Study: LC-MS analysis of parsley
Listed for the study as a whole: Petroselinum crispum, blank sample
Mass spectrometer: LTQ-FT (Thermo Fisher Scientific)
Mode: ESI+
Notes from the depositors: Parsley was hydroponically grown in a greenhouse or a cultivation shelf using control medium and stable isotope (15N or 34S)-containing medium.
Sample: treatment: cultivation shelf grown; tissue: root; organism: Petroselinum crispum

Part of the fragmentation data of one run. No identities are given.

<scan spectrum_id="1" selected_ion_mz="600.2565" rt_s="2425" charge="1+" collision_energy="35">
<mzs>582.2343 581.5714 564.3953 555.2065 546.4056 489.4620 453.3192 452.2641 435.2930 417.3751 308.1392 275.1118 274.2886 257.2097</mzs>
<intensities>1.00 0.20 0.93 0.04 0.16 0.04 0.07 0.06 0.19 0.10 0.23 0.04 0.03 0.04</intensities>
</scan>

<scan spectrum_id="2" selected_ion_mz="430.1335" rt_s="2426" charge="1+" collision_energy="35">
<mzs>420.8030 412.8734 412.1353 411.2649 395.0896 385.3881 377.1375 376.3434 358.9772 309.1452 291.1770 249.0126 230.9797 147.0681</mzs>
<intensities>0.01 0.60 0.07 0.06 1.00 0.03 0.12 0.02 0.04 0.01 0.02 0.01 0.01 0.04</intensities>
</scan>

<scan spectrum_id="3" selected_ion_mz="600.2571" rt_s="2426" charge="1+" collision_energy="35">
<mzs>582.3641 581.7036 564.3109 555.3151 546.3830 489.2378 471.2206 453.0892 452.2089 435.3578 417.2318 386.2184 308.1874 257.2831</mzs>
<intensities>0.83 0.21 1.00 0.04 0.15 0.06 0.05 0.08 0.08 0.23 0.12 0.05 0.17 0.03</intensities>
</scan>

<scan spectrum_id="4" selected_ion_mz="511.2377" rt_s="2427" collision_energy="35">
<mzs>502.1124 494.3967 493.3351 492.1484 484.3798 475.1365 473.9957 447.3994 399.9045 389.0552 380.3536 369.2881 349.2272 348.3798</mzs>
<intensities>0.62 0.30 1.00 0.28 0.21 0.35 0.28 0.28 0.23 0.20 0.31 0.19 0.26 0.19</intensities>
</scan>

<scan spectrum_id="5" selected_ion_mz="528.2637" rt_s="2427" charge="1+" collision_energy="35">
<mzs>519.3204 510.8785 510.1839 502.9013 492.4276 491.6670 463.1450 453.1411 447.0729 411.4245 399.1539 396.1790 382.1862 366.2606</mzs>
<intensities>0.43 0.52 0.93 0.23 0.21 0.22 0.23 0.24 0.23 0.53 1.00 0.21 0.37 0.47</intensities>
</scan>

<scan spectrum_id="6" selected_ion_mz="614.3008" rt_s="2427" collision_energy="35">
<mzs>603.8459 596.3282 595.3181 590.2206 578.1614 570.6263 569.8637 563.3489 438.2319 437.3914 424.7848 417.0125 314.3315 307.1774</mzs>
<intensities>0.25 0.99 0.27 0.30 0.66 0.43 1.00 0.20 0.36 0.50 0.21 0.21 0.20 0.38</intensities>
</scan>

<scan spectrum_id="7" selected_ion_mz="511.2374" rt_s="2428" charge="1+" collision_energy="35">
<mzs>494.1801 493.2866 492.5503 475.2656 467.4611 465.2167 380.0665 379.0246 364.2837 362.3746 349.1550 348.2687 342.0455 325.1715</mzs>
<intensities>0.28 1.00 0.52 0.18 0.23 0.16 0.21 0.13 0.09 0.07 0.13 0.39 0.08 0.08</intensities>
</scan>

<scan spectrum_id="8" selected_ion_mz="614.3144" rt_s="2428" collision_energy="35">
<mzs>602.9879 596.4225 578.2536 570.3126 569.4199 568.3411 452.3130 449.4460 437.3717 334.7343 333.2621 308.2182 307.3841 215.1221</mzs>
<intensities>0.38 1.00 0.43 0.46 0.52 0.25 0.56 0.32 0.49 0.31 0.22 0.43 0.31 0.26</intensities>
</scan>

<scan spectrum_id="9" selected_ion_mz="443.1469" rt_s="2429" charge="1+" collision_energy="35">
<mzs>425.1375 424.1782 407.2516 251.0570 234.1094 193.0815 160.9879</mzs>
<intensities>0.04 0.01 0.01 1.00 0.02 0.16 0.06</intensities>
</scan>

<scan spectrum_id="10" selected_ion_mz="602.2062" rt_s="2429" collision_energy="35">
<mzs>584.2535 583.2351 566.3634 565.2831 557.2390 548.4247 547.4425 473.1335 455.2512 437.3680 419.2791 418.2938 309.1017 308.2145</mzs>
<intensities>1.00 0.73 0.48 0.82 0.08 0.07 0.09 0.06 0.28 0.22 0.10 0.08 0.08 0.16</intensities>
</scan>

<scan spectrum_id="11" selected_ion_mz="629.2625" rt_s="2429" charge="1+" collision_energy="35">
<mzs>619.3835 611.2733 610.4243 585.4225 584.2994 581.8718 554.1316 507.3132 483.0847 453.2791 447.2249 435.1990 373.2716 229.1983</mzs>
<intensities>0.19 0.39 0.57 1.00 0.38 0.17 0.15 0.20 0.20 0.44 0.16 0.22 0.20 0.30</intensities>
</scan>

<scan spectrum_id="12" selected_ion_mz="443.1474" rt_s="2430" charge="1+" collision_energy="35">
<mzs>425.2444 424.2714 251.0504 234.1771 193.0832 161.0637</mzs>
<intensities>0.03 0.02 1.00 0.02 0.18 0.04</intensities>
</scan>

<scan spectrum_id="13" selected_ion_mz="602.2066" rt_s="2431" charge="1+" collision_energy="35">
<mzs>584.3015 583.1628 566.4316 565.3104 548.4224 547.2958 455.3212 454.2864 437.3696 436.3654 419.2919 417.9381 309.2111 308.1627</mzs>
<intensities>1.00 0.87 0.41 0.61 0.11 0.11 0.19 0.10 0.15 0.11 0.09 0.09 0.07 0.13</intensities>
</scan>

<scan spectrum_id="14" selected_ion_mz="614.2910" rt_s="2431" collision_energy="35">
<mzs>596.3892 595.5165 578.2031 570.2558 569.1754 512.4872 470.1940 465.5363 452.2593 437.4268 433.8651 308.2094 307.2783 283.2617</mzs>
<intensities>1.00 0.24 0.74 0.25 0.61 0.16 0.24 0.19 0.15 0.23 0.16 0.29 0.32 0.16</intensities>
</scan>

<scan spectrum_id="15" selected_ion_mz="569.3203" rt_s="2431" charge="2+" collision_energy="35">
<mzs>961.6335 878.6292 766.5744 765.4894 619.5338 618.6351 560.4117 552.0718 551.2095 532.0353 519.3798 444.3624 373.2180 260.1017</mzs>
<intensities>0.30 1.00 0.12 0.72 0.24 0.28 0.23 0.19 0.14 0.12 0.21 0.17 0.29 0.39</intensities>
</scan>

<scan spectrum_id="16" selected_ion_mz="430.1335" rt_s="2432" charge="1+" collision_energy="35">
<mzs>413.9018 412.8936 411.9316 396.1660 395.1481 394.3825 387.4425 378.2192 377.1263 360.1084 359.0502 248.9001 230.9387 146.9797</mzs>
<intensities>0.34 0.90 0.07 0.58 1.00 0.13 0.02 0.12 0.14 0.02 0.03 0.03 0.02 0.02</intensities>
</scan>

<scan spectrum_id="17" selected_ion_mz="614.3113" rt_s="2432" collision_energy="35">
<mzs>597.5448 596.4562 595.4566 578.2023 570.4036 569.3367 539.6176 470.2552 467.3210 452.3313 450.3488 437.3753 434.3475 301.3207</mzs>
<intensities>0.15 1.00 0.33 0.33 0.18 0.17 0.11 0.10 0.10 0.12 0.12 0.17 0.10 0.10</intensities>
</scan>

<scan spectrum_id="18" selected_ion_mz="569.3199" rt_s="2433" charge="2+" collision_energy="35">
<mzs>961.5972 879.6995 878.5724 765.6155 619.4839 618.6125 560.6485 551.9810 551.3192 531.9599 519.4307 444.3743 373.2451 260.1038</mzs>
<intensities>0.24 0.21 1.00 0.71 0.30 0.29 0.18 0.18 0.15 0.12 0.30 0.20 0.33 0.33</intensities>
</scan>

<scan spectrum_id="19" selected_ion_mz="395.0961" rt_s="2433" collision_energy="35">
<mzs>377.1777 376.4613 359.0849 273.1229 262.0998 255.0384 237.1142 231.0994 219.1998 213.1152 201.0196 189.0995 177.0599 147.0455</mzs>
<intensities>1.00 0.27 0.18 0.17 0.13 0.43 0.09 0.46 0.11 0.25 0.67 0.41 0.28 0.95</intensities>
</scan>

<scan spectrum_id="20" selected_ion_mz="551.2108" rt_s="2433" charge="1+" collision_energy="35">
<mzs>542.0009 533.2818 532.4896 521.4528 515.0599 513.1810 507.0109 469.8767 388.1269 375.0963 371.0497 353.2477 341.2935 297.2004</mzs>
<intensities>0.23 1.00 0.33 0.19 0.12 0.09 0.13 0.11 0.12 0.10 0.16 0.49 0.11 0.09</intensities>
</scan>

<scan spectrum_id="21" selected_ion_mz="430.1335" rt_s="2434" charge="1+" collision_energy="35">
<mzs>413.9619 412.9628 412.2150 396.1177 395.1092 394.4073 378.1844 377.0609 360.0506 359.1414 342.3008 250.0675 248.9617 146.9738</mzs>
<intensities>0.42 0.96 0.16 0.75 1.00 0.15 0.11 0.15 0.02 0.03 0.02 0.03 0.02 0.03</intensities>
</scan>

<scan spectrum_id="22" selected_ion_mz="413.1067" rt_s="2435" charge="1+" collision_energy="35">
<mzs>403.4380 395.2423 394.4596 377.2302 368.2577 367.2597 358.9536 351.1901 301.2473 289.1216 283.1913 251.1791 232.9530 147.0498</mzs>
<intensities>0.04 1.00 0.58 0.10 0.02 0.03 0.03 0.03 0.04 0.03 0.02 0.19 0.02 0.03</intensities>
</scan>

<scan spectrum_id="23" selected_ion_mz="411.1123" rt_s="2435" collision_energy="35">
<mzs>401.9353 393.2375 392.3617 391.2004 375.1568 367.3118 365.2640 350.8694 349.3766 307.1777 249.1887 231.0566 203.0376 162.9960</mzs>
<intensities>0.14 1.00 0.29 0.05 0.04 0.06 0.07 0.05 0.05 0.10 0.08 0.09 0.08 0.11</intensities>
</scan>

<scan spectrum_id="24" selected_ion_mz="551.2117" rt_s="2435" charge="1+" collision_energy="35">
<mzs>542.5143 533.8469 533.0450 523.3715 513.4186 505.4268 421.3275 404.1758 400.0070 375.1971 371.3502 353.1219 341.4178 191.0890</mzs>
<intensities>0.12 0.11 1.00 0.08 0.10 0.11 0.15 0.12 0.09 0.09 0.08 0.26 0.08 0.11</intensities>
</scan>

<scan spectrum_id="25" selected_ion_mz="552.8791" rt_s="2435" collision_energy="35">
<mzs>543.4571 541.8211 535.3008 534.1841 526.6809 517.3458 516.3581 492.2933 488.8463 487.7889 478.3336 396.2018 339.3032 324.9377</mzs>
<intensities>0.21 0.18 0.45 1.00 0.23 0.21 0.15 0.21 0.63 0.27 0.17 0.18 0.22 0.20</intensities>
</scan>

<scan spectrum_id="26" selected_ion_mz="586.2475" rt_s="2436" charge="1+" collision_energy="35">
<mzs>577.2192 571.0887 568.5591 567.8682 567.1683 564.1271 557.4655 550.6398 542.1998 423.4360 371.1778 231.0316 209.0981 191.1409</mzs>
<intensities>0.15 0.18 1.00 0.16 0.26 0.18 0.16 0.99 0.38 0.26 0.20 0.33 0.38 0.63</intensities>
</scan>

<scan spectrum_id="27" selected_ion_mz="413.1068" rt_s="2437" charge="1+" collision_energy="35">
<mzs>403.1651 395.1354 394.3611 389.2989 377.2715 376.4292 359.0096 291.1968 289.2672 251.1683 205.0441 203.2030 165.0661 147.0698</mzs>
<intensities>0.03 1.00 0.48 0.02 0.13 0.08 0.04 0.02 0.02 0.19 0.07 0.03 0.04 0.03</intensities>
</scan>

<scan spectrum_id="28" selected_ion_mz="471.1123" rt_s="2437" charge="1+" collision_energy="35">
<mzs>461.5238 453.3088 452.3782 435.3766 434.7499 427.2645 426.1465 425.1477 309.2729 308.1451 230.9068 227.9380 223.0541 195.1093</mzs>
<intensities>0.03 0.10 0.10 0.03 0.02 0.08 0.02 0.01 0.05 0.03 0.04 0.02 1.00 0.01</intensities>
</scan>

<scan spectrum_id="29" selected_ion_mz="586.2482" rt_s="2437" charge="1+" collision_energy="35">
<mzs>577.7731 568.2731 550.8554 549.8327 542.1760 511.2513 389.3165 388.3069 242.0914 231.0843 223.0630 209.1255 193.1627 191.1195</mzs>
<intensities>0.23 0.78 1.00 0.33 0.36 0.17 0.24 0.22 0.16 0.53 0.17 0.49 0.17 0.40</intensities>
</scan>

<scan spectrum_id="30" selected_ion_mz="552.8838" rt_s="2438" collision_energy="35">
<mzs>543.4190 535.3633 534.3024 516.4036 509.2460 488.6629 487.6956 467.2915 371.1362 354.1586 316.1343 219.1021 211.0366 179.1318</mzs>
<intensities>0.16 0.41 1.00 0.20 0.14 0.18 0.14 0.12 0.13 0.15 0.22 0.31 0.29 0.12</intensities>
</scan>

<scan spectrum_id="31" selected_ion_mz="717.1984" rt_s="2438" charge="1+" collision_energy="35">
<mzs>699.4904 698.5880 696.5917 694.7119 681.4516 629.0620 615.2048 584.6850 576.1425 565.3143 543.2531 514.4517 474.9098 417.0789</mzs>
<intensities>0.41 1.00 0.38 0.20 0.25 0.26 0.27 0.25 0.23 0.28 0.32 0.20 0.25 0.25</intensities>
</scan>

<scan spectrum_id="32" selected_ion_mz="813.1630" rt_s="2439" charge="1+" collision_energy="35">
<mzs>795.1772 727.2414 681.2919 651.3799 637.1779 595.2648 589.2482 565.1389 547.2025 519.2739 433.1651 359.2187 317.0913 271.1421</mzs>
<intensities>0.12 0.15 0.73 0.09 0.09 0.05 0.04 1.00 0.10 0.07 0.72 0.06 0.26 0.61</intensities>
</scan>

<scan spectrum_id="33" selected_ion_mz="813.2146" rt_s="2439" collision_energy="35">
<mzs>795.3069 727.1910 681.2188 663.1923 651.1777 637.2217 595.2326 565.1797 547.1935 519.2534 433.2461 359.2353 317.1921 271.1662</mzs>
<intensities>0.11 0.08 0.69 0.04 0.13 0.08 0.11 1.00 0.09 0.10 0.66 0.10 0.24 0.43</intensities>
</scan>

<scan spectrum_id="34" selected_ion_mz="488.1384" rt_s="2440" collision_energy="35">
<mzs>471.0550 470.2314 469.3123 452.3947 443.3752 404.1728 403.0250 400.2034 394.9247 335.1730 333.2158 325.1710 315.2752 222.9487</mzs>
<intensities>1.00 0.89 0.39 0.23 0.19 0.14 0.31 0.17 0.18 0.40 0.40 0.21 0.15 0.54</intensities>
</scan>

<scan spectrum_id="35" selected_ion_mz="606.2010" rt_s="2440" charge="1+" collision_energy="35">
<mzs>589.2629 588.4432 570.5718 467.2833 431.2260 426.8213 410.9279 410.2078 408.8403 392.9855 391.2738 340.9093 248.8370 231.0144</mzs>
<intensities>0.42 0.58 0.12 0.35 0.22 0.23 1.00 0.31 0.44 0.80 0.23 0.12 0.16 0.26</intensities>
</scan>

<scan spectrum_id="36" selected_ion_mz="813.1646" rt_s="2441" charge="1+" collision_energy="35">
<mzs>795.3181 727.1719 681.2402 651.4343 637.2973 607.2121 595.3087 565.2794 547.1929 519.1019 433.1644 359.1402 317.1055 271.0398</mzs>
<intensities>0.12 0.10 0.57 0.05 0.05 0.06 0.07 1.00 0.07 0.08 0.43 0.06 0.26 0.42</intensities>
</scan>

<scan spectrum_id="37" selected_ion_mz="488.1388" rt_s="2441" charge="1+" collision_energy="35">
<mzs>479.0507 471.1423 470.4170 469.2857 452.4870 451.8029 444.3936 443.3639 400.0643 394.9892 355.0271 335.2744 333.2154 223.0826</mzs>
<intensities>0.30 1.00 0.93 0.68 0.27 0.27 0.27 0.40 0.26 0.31 0.21 0.36 0.21 0.59</intensities>
</scan>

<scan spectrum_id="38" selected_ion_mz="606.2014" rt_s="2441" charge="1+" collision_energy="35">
<mzs>590.0800 589.1738 588.3369 570.5837 467.2103 431.2643 426.7825 410.7477 408.8869 394.1255 392.9714 375.0071 248.8851 230.9741</mzs>
<intensities>0.14 0.50 0.39 0.14 0.35 0.27 0.24 1.00 0.24 0.12 0.53 0.20 0.12 0.19</intensities>
</scan>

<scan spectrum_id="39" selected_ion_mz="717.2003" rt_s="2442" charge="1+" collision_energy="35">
<mzs>699.3591 686.7480 685.3892 681.3629 680.4924 672.1531 588.2648 587.1927 576.1416 554.3029 515.1343 497.4687 485.4073 303.1860</mzs>
<intensities>1.00 0.96 0.51 0.34 0.49 0.53 0.72 0.58 0.56 0.60 0.37 0.30 0.43 0.31</intensities>
</scan>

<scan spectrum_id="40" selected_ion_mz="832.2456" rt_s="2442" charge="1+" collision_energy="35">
<mzs>814.1647 813.3000 803.2661 796.3854 788.9794 703.3203 670.2838 669.5828 652.1971 549.2019 490.2034 472.1266 445.9362 385.2454</mzs>
<intensities>0.02 0.04 0.02 0.02 0.03 0.02 1.00 0.03 0.13 0.07 0.69 0.03 0.05 0.03</intensities>
</scan>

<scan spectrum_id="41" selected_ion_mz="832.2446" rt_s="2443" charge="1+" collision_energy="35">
<mzs>824.3755 820.2814 814.2037 813.2421 787.5997 670.0880 652.1038 549.1165 490.1310 473.1232 446.0405 401.2260 355.2633 267.1512</mzs>
<intensities>0.02 0.05 0.05 0.02 0.02 1.00 0.13 0.06 0.54 0.02 0.03 0.01 0.01 0.02</intensities>
</scan>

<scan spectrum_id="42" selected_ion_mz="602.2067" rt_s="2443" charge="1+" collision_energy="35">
<mzs>594.2499 585.3178 584.2990 567.3276 566.3543 481.9374 473.3549 470.9400 456.2290 455.3668 437.4186 423.0598 277.1816 223.0827</mzs>
<intensities>0.08 0.47 1.00 0.11 0.41 0.07 0.09 0.07 0.07 0.20 0.27 0.11 0.13 0.07</intensities>
</scan>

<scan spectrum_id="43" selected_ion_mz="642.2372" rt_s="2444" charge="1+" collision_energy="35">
<mzs>624.1161 623.2253 607.0681 606.2558 604.8862 599.2741 597.5784 589.3982 580.5977 579.3694 578.4384 341.1373 270.9734 268.9769</mzs>
<intensities>1.00 0.95 0.48 0.42 0.54 0.35 0.45 0.37 0.35 0.33 0.38 0.51 0.37 0.25</intensities>
</scan>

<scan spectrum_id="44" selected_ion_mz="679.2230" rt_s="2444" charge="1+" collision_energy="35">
<mzs>670.4462 661.3932 660.6268 642.7888 635.1952 630.1573 605.1063 592.9911 574.5249 517.2592 491.3762 467.2341 432.1513 379.1820</mzs>
<intensities>0.25 0.82 0.80 0.22 1.00 0.24 0.37 0.31 0.33 0.23 0.24 0.22 0.23 0.58</intensities>
</scan>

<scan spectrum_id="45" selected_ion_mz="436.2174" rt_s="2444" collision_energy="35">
<mzs>418.2578 417.3180 400.6752 392.2054 391.1088 371.7724 315.1398 284.0846 274.1730 255.9392 248.9554 230.9459 144.9171 137.0978</mzs>
<intensities>0.36 0.22 0.36 0.25 1.00 0.14 0.13 0.48 0.23 0.15 0.78 0.26 0.13 0.12</intensities>
</scan>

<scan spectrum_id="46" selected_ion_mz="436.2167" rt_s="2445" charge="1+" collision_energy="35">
<mzs>418.2522 417.5067 401.0839 400.3643 392.2672 391.0866 383.2408 315.2873 295.0063 284.0510 274.1490 255.9665 248.9228 231.0432</mzs>
<intensities>0.40 0.21 0.23 0.21 0.30 0.96 0.18 0.14 0.11 0.60 0.18 0.13 1.00 0.26</intensities>
</scan>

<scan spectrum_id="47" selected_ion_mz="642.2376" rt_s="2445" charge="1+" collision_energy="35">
<mzs>624.4113 623.4221 606.4770 588.9141 559.1779 505.3143 477.4003 465.0822 450.3970 379.1083 373.7402 367.2448 341.1852 271.3329</mzs>
<intensities>1.00 0.83 0.74 0.30 0.41 0.19 0.18 0.58 0.24 0.30 0.19 0.23 0.73 0.21</intensities>
</scan>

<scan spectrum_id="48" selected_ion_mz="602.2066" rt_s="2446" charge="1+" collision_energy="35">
<mzs>585.3978 584.2606 567.3978 566.4867 509.3022 481.1544 455.2665 451.2662 438.2670 437.2566 422.7531 277.1899 247.1260 223.2158</mzs>
<intensities>0.65 1.00 0.22 0.31 0.08 0.08 0.38 0.08 0.07 0.37 0.14 0.16 0.08 0.10</intensities>
</scan>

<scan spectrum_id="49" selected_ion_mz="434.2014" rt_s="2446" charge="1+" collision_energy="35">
<mzs>417.0768 416.2537 415.2187 391.3521 302.0830 294.9755 284.9328 258.9077 255.0189 240.9335 219.1339 201.1448 189.1083 133.0086</mzs>
<intensities>0.16 0.29 0.19 0.11 0.10 1.00 0.98 0.67 0.56 0.15 0.29 0.19 0.26 0.19</intensities>
</scan>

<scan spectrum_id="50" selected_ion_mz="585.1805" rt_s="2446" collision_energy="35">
<mzs>575.6015 568.3598 567.2288 566.3416 549.3075 548.3006 540.3763 494.2057 455.3165 450.5295 437.1335 410.6964 407.2172 406.0764</mzs>
<intensities>0.23 0.21 0.72 1.00 0.14 0.25 0.16 0.30 0.55 0.23 0.25 0.15 0.27 0.16</intensities>
</scan>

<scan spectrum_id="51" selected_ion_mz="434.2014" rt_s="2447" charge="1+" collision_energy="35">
<mzs>417.0317 416.2194 415.2691 302.0904 295.1327 285.0162 277.0399 258.9141 254.8980 241.0562 219.1040 201.1614 189.1354 133.0219</mzs>
<intensities>0.10 0.29 0.17 0.13 0.75 1.00 0.15 0.62 0.72 0.16 0.21 0.20 0.24 0.16</intensities>
</scan>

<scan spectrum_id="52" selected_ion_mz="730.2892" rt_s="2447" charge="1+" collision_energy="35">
<mzs>712.4742 711.5269 694.4218 665.9160 644.4544 610.2758 606.3679 601.4322 581.6716 578.5797 568.5411 554.2685 435.5325 428.0040</mzs>
<intensities>1.00 0.59 0.24 0.25 0.51 0.27 0.34 0.24 0.42 0.26 0.25 0.49 0.34 0.23</intensities>
</scan>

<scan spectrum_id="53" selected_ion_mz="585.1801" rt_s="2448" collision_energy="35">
<mzs>568.6102 567.2792 566.3350 548.4387 518.4783 456.0950 455.2917 437.2297 423.2111 409.2319 405.3412 379.1208 369.3434 286.0346</mzs>
<intensities>0.19 0.88 1.00 0.15 0.17 0.26 0.20 0.15 0.19 0.17 0.16 0.23 0.16 0.19</intensities>
</scan>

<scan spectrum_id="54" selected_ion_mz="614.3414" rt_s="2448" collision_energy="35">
<mzs>597.4396 596.2205 583.8204 582.3660 578.4110 577.7804 547.8647 539.5728 537.5969 471.3040 467.1627 451.4588 449.1384 407.4695</mzs>
<intensities>0.24 0.86 0.24 0.21 1.00 0.25 0.15 0.14 0.13 0.11 0.40 0.14 0.26 0.11</intensities>
</scan>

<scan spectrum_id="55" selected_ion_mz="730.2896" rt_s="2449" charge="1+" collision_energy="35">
<mzs>712.1030 671.5762 663.8654 644.4799 623.3727 605.2031 597.2401 580.8770 575.2100 568.2397 552.4089 549.2007 548.3397 479.2529</mzs>
<intensities>1.00 0.25 0.17 0.17 0.22 0.19 0.17 0.33 0.19 0.19 0.16 0.15 0.20 0.20</intensities>
</scan>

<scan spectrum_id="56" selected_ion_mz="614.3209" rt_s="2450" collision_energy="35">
<mzs>604.8633 602.0562 596.4471 595.7974 582.4071 578.4639 570.3618 567.8854 552.7374 548.0069 528.1354 459.2355 452.4453 449.2845</mzs>
<intensities>0.15 0.18 1.00 0.41 0.19 0.50 0.35 0.13 0.27 0.27 0.14 0.11 0.10 0.31</intensities>
</scan>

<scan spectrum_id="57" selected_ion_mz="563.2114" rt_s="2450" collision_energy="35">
<mzs>554.4605 548.3981 546.1394 545.3711 544.5895 527.3994 501.4439 498.6816 497.8412 401.8434 401.1443 387.3062 355.3145 295.2668</mzs>
<intensities>0.13 0.12 0.23 1.00 0.61 0.16 0.14 0.11 0.12 0.11 0.14 0.21 0.45 0.17</intensities>
</scan>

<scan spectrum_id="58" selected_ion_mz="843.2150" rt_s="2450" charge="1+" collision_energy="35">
<mzs>825.2480 799.1330 757.1706 711.2471 681.1722 667.3232 625.3149 595.2548 549.3066 548.5822 463.2025 301.0870 286.1974 258.0590</mzs>
<intensities>0.04 0.06 0.09 0.53 0.43 0.05 0.07 0.04 0.33 0.05 0.47 1.00 0.13 0.07</intensities>
</scan>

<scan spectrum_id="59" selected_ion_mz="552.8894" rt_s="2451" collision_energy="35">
<mzs>535.3217 534.2347 516.6974 509.3676 488.5622 482.9855 450.2007 436.1929 389.3091 359.1240 354.2781 301.1454 299.2791 211.1079</mzs>
<intensities>0.95 1.00 0.22 0.22 0.20 0.18 0.19 0.18 0.21 0.16 0.24 0.27 0.14 0.28</intensities>
</scan>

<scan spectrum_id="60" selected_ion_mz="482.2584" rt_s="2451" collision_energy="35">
<mzs>473.8756 465.0807 464.3404 463.3915 446.3690 439.1286 437.3213 436.3428 421.1891 417.7455 400.2907 395.2096 350.0695 313.2209</mzs>
<intensities>0.07 0.13 1.00 0.13 0.15 0.07 0.03 0.04 0.06 0.08 0.04 0.04 0.09 0.03</intensities>
</scan>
